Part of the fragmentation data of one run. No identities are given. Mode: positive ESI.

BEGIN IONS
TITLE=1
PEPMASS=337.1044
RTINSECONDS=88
337.106 100
335.225 14
271.697 17
195.919 19
195.087 21
188.076 16
170.919 17
164.953 17
128.019 23
107.088 19
END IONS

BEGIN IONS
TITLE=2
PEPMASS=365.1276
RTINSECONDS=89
331.268 62
302.132 62
299.195 54
284.951 79
231.039 51
212.886 33
205.988 49
203.953 56
169.807 52
119.022 100
END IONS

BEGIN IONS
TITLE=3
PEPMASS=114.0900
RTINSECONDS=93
114.090 100
87.892 11
END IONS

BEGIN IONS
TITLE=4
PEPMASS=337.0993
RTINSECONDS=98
335.192 91
329.914 80
321.688 91
313.019 80
300.253 81
240.809 80
205.166 80
143.108 93
125.130 83
101.072 100
END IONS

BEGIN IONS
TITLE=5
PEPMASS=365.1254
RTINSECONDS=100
363.261 89
350.201 79
321.152 96
290.928 66
276.080 79
273.073 73
261.106 70
227.987 89
211.055 80
111.953 100
END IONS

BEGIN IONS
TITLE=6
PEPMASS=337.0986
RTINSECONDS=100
327.403 72
295.126 68
293.180 94
279.158 68
275.119 70
249.119 72
225.117 100
222.250 70
215.034 98
131.052 81
END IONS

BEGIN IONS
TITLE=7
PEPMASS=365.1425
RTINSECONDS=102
348.880 35
339.909 80
319.151 59
281.120 41
245.885 43
243.143 100
146.049 78
81.882 24
77.915 71
END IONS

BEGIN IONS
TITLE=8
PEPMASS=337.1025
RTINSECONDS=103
337.106 100
335.196 11
307.787 11
288.912 9
250.072 9
232.026 10
223.091 10
205.868 9
183.090 10
123.130 11
END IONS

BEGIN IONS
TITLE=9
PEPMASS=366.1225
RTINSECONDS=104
363.211 75
361.854 65
324.163 77
279.105 88
257.134 75
254.292 100
252.091 81
174.921 71
135.051 75
102.867 81
END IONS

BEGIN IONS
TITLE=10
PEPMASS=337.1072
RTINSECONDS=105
337.104 100
327.233 14
311.313 14
307.849 13
223.097 15
214.026 14
195.120 12
187.054 12
122.830 12
116.048 17
END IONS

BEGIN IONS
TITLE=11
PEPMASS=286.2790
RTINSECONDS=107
286.281 57
269.826 59
268.073 52
253.226 61
251.168 52
234.909 51
217.032 48
203.956 100
200.864 45
109.068 51
END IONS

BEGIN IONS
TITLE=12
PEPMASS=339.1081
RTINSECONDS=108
339.108 31
337.102 100
316.139 37
313.145 30
301.299 37
295.232 35
261.232 41
240.821 27
235.131 39
89.116 30
END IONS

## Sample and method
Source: Homo sapiens
Instrument: maXis
Study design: Skin swabs from many body sites of two healthy volunteers were analysed by LC-MS/MS to map the molecular composition of the skin surface in 3D. Beauty products used by the subjects and blanks are also included.
Sample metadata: extract: ethanol-water (1:1); clinical group: healthy; method: electrospray ionization (positive), C18 reverse phase, maXis Impact; material: skin swab
Project: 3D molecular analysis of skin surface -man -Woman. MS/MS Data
